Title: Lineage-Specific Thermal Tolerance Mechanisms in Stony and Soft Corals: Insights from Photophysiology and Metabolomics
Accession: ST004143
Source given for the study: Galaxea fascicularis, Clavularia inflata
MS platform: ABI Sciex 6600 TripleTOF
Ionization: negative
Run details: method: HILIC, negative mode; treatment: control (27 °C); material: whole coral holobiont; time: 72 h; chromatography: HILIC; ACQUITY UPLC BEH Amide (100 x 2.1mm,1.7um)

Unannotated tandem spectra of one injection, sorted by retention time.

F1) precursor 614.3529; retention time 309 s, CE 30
ProductMz: 141.0185, 428.2468, 614.3594
int: 0.032, 0.014, 1.000

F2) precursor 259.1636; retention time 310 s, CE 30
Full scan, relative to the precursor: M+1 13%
ProductMz: 61.9909
int: 1.000

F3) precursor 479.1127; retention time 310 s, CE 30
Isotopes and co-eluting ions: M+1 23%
ProductMz: 61.9891, 79.9575, 173.0732, 237.0336, 241.0793
int: 0.131, 0.266, 0.049, 1.000, 0.173

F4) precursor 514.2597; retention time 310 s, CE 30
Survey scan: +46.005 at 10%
ProductMz: 61.9920, 144.0787, 147.0312, 272.1231, 272.1393, 514.2609
int: 0.018, 0.027, 0.017, 0.015, 0.015, 1.000

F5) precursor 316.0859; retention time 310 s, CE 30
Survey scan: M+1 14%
ProductMz: 61.9885, 159.1003, 256.2243
int: 1.000, 0.022, 0.023

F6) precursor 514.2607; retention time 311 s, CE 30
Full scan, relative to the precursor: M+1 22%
ProductMz: 61.9899, 514.2625
int: 0.050, 1.000

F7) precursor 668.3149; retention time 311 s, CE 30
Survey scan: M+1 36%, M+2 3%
ProductMz: 338.1505, 668.3145
int: 0.021, 1.000

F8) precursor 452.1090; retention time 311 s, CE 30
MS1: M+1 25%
ProductMz: 66.0317, 94.0293, 240.1358
int: 0.036, 1.000, 0.046

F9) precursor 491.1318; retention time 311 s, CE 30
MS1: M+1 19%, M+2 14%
ProductMz: 59.0141, 60.9946, 61.9881, 266.1482
int: 0.129, 0.262, 1.000, 0.274

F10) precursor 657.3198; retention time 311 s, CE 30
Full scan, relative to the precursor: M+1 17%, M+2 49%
ProductMz: 582.3121, 613.3266, 657.3226
int: 0.082, 0.135, 1.000

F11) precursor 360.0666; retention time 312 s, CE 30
ProductMz: 59.0126, 150.0401, 217.0054
int: 0.579, 1.000, 0.740

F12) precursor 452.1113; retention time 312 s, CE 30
ProductMz: 94.0289
int: 1.000

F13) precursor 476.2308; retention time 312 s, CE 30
ProductMz: 61.9882, 372.1950, 432.1933, 432.2116
int: 0.126, 0.619, 1.000, 0.500

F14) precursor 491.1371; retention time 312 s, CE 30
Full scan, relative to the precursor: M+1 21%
ProductMz: 61.9892
int: 1.000

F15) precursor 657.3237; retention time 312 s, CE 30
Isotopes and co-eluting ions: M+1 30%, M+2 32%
ProductMz: 141.0078, 639.2939, 639.3667, 657.3270
int: 0.020, 0.028, 0.111, 1.000

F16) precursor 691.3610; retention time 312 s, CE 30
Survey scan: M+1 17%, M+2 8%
ProductMz: 61.9893, 628.3563, 628.3824, 628.4019, 691.3679
int: 0.232, 1.000, 0.087, 0.087, 0.798

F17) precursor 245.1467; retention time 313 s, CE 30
ProductMz: 59.0137, 74.0255, 116.9500, 166.9765, 166.9847, 185.1515
int: 0.251, 0.773, 0.618, 0.317, 0.317, 1.000

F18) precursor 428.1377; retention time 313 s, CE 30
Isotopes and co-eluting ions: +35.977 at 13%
ProductMz: 61.9893, 130.0857, 134.0472
int: 0.039, 0.038, 1.000

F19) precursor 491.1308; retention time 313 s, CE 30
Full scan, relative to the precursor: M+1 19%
ProductMz: 61.9885
int: 1.000

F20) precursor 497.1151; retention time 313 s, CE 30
ProductMz: 309.0447, 323.0569, 323.0714
int: 0.652, 0.667, 1.000

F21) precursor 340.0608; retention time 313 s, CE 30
ProductMz: 61.9893, 180.0193, 223.1222, 248.9752
int: 0.034, 0.057, 0.038, 1.000

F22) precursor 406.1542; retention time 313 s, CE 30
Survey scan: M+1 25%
ProductMz: 42.0027, 59.0156, 109.0378, 127.0528, 128.0330, 164.0658, 181.0516, 181.0623, 231.1127, 264.0482, 275.1009
int: 0.156, 0.277, 0.188, 0.914, 0.781, 1.000, 0.485, 0.121, 0.183, 0.098, 0.896

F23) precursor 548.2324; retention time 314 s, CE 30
ProductMz: 61.9879, 118.9258, 485.2434
int: 0.294, 0.044, 1.000

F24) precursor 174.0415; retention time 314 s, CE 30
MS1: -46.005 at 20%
ProductMz: 72.0093
int: 1.000

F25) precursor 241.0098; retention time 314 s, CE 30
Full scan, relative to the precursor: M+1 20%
ProductMz: 78.9588, 158.9587
int: 1.000, 0.258

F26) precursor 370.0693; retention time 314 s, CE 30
ProductMz: 59.0156, 61.9904
int: 0.390, 1.000

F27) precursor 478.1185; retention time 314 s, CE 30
ProductMz: 61.9907, 304.0400
int: 0.948, 1.000

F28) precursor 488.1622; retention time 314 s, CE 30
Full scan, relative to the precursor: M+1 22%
ProductMz: 134.0471, 428.1230
int: 1.000, 0.068

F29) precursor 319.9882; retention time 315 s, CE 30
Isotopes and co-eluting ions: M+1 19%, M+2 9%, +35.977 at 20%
ProductMz: 61.9900, 140.0390, 182.0064, 200.0536
int: 0.464, 0.836, 0.477, 1.000

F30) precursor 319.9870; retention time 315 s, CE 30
ProductMz: 140.0360, 200.0587, 286.0024
int: 1.000, 0.261, 0.104

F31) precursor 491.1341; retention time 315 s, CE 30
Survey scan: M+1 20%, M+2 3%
ProductMz: 61.9886
int: 1.000

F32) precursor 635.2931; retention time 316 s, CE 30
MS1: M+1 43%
ProductMz: 470.2149, 617.2914, 617.3071, 635.2941
int: 0.021, 0.118, 0.118, 1.000

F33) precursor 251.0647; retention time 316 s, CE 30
ProductMz: 59.0146, 61.9889, 66.0004, 79.9547, 80.9658, 170.9385, 188.9408, 214.9421, 233.1622
int: 0.419, 0.781, 0.444, 0.887, 0.246, 0.178, 0.750, 1.000, 0.625

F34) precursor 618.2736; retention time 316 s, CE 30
ProductMz: 265.1448
int: 1.000

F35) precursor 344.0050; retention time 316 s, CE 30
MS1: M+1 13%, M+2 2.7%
ProductMz: 98.0249, 100.9344, 130.0868, 165.0447, 206.9632, 230.9607, 248.9701, 267.0125, 282.0215
int: 0.218, 0.748, 0.314, 0.637, 0.238, 0.251, 1.000, 0.541, 0.740

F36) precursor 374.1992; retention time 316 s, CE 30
ProductMz: 41.9987, 61.9897, 124.0289, 131.0810, 154.0586, 200.0439, 227.1390, 258.1815, 282.1923, 344.1947
int: 0.196, 0.398, 0.562, 0.925, 0.501, 1.000, 0.609, 0.325, 0.679, 0.375

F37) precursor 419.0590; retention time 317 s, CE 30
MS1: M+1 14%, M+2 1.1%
ProductMz: 145.0149, 201.0865, 245.0813, 359.0427, 419.0576
int: 1.000, 0.074, 0.244, 0.836, 0.850

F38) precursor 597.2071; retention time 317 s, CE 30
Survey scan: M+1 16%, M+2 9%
ProductMz: 150.0582, 244.0815
int: 0.035, 1.000

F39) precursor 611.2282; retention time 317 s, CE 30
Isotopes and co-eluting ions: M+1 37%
ProductMz: 226.0701, 244.0826
int: 0.046, 1.000

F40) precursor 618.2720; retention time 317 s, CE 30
ProductMz: 265.1486, 574.2512
int: 1.000, 0.035

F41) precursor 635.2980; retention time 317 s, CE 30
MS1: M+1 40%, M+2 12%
ProductMz: 61.9878, 141.0163, 635.3054
int: 0.013, 0.029, 1.000

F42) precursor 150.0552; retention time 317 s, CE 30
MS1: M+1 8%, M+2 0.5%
ProductMz: 121.0303
int: 1.000

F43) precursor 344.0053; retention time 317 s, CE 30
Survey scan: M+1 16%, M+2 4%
ProductMz: 61.9916, 98.0223, 100.9347, 124.0438, 150.0528, 165.0434, 180.0724, 183.0609, 218.9580, 223.0158, 230.9567, 248.9708, 248.9841, 264.0032, 282.0049, 282.0273, 307.9678, 307.9905
int: 0.094, 0.118, 1.000, 0.089, 0.195, 0.256, 0.107, 0.323, 0.442, 0.476, 0.544, 0.126, 0.471, 0.065, 0.201, 0.134, 0.280, 0.384

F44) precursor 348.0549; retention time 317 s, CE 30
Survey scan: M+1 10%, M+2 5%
ProductMz: 43.0004, 138.9867, 150.0533, 175.0213, 176.0359, 190.0586, 192.0457, 193.0422, 193.0571, 208.0604, 234.0542, 234.9907, 237.0400, 251.0199, 252.0632, 271.0141, 297.0132, 315.0144
int: 0.233, 0.602, 0.171, 0.757, 0.164, 0.234, 0.172, 0.258, 0.537, 0.803, 0.331, 0.190, 1.000, 0.245, 0.295, 0.356, 0.213, 0.165

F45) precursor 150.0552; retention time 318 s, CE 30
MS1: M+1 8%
ProductMz: 121.0281
int: 1.000

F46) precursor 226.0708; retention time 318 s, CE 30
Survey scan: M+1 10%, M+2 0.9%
ProductMz: 150.0587
int: 1.000

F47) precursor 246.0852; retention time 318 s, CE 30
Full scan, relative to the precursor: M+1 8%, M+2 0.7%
ProductMz: 41.0042, 84.0318, 114.0418, 122.0388, 142.0863, 143.0532, 150.0567, 151.0556, 152.0610, 154.0410, 167.0475, 167.0592, 168.0634, 169.0634, 170.0434
int: 0.048, 0.068, 0.158, 0.164, 0.265, 0.266, 1.000, 0.091, 0.549, 0.184, 0.288, 0.288, 0.289, 0.434, 0.194

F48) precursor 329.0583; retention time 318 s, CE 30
ProductMz: 61.9888, 150.0554, 151.0573, 167.0617, 182.0837, 200.0915, 226.0761, 244.0823
int: 0.586, 1.000, 0.059, 0.900, 0.194, 0.272, 0.144, 0.300

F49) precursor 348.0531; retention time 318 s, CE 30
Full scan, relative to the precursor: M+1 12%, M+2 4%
ProductMz: 43.0005, 120.9759, 138.9875, 149.0487, 150.0578, 167.0438, 167.0588, 175.0231, 190.0502, 193.0397, 202.0226, 208.0611, 226.0722, 234.0513, 237.0483, 253.0100, 271.0140, 315.0165
int: 0.103, 0.386, 0.271, 0.059, 0.089, 0.094, 0.094, 0.304, 1.000, 0.706, 0.172, 0.506, 0.127, 0.074, 0.391, 0.192, 0.557, 0.300

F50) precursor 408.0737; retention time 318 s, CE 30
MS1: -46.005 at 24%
ProductMz: 244.0759, 249.0447, 266.0681, 326.0745
int: 0.958, 0.967, 1.000, 0.738

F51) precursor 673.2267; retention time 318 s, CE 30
ProductMz: 244.0817
int: 1.000

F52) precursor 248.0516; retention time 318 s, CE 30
ProductMz: 148.0413, 166.0523
int: 1.000, 0.530

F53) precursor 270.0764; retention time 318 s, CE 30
ProductMz: 43.0008, 149.0463
int: 0.879, 1.000

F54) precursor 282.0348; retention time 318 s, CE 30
ProductMz: 150.0565, 166.0487, 209.0101, 249.0004
int: 0.760, 1.000, 0.897, 0.735

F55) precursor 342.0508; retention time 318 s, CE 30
ProductMz: 110.0573, 150.0550, 167.0585, 182.0871, 244.0880
int: 0.238, 1.000, 0.557, 0.122, 0.531

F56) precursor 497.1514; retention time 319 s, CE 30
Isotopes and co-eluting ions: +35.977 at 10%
ProductMz: 150.0543, 151.0651, 152.9978, 164.0681, 226.0898, 244.0847, 252.0667, 270.0682, 435.1326, 479.1431
int: 0.705, 0.471, 0.474, 0.368, 0.865, 0.150, 0.304, 0.158, 1.000, 0.839

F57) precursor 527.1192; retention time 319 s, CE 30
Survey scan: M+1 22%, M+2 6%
ProductMz: 150.0563, 167.0572, 168.0668, 226.0733, 244.0800
int: 0.064, 0.028, 0.037, 0.073, 1.000

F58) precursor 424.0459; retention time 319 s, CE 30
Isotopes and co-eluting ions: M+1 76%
ProductMz: 150.0561, 167.0521, 182.0757, 200.0941, 226.0730, 244.0837, 264.0269, 284.0456, 326.0720, 361.9879
int: 0.146, 0.295, 0.059, 0.123, 0.180, 1.000, 0.071, 0.146, 0.530, 0.041

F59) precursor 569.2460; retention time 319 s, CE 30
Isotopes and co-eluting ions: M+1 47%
ProductMz: 569.2512, 569.3129
int: 1.000, 0.046

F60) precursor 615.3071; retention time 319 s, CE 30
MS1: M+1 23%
ProductMz: 329.1555, 329.1675, 571.2826, 571.3505, 615.3076
int: 0.030, 0.024, 0.337, 0.016, 1.000
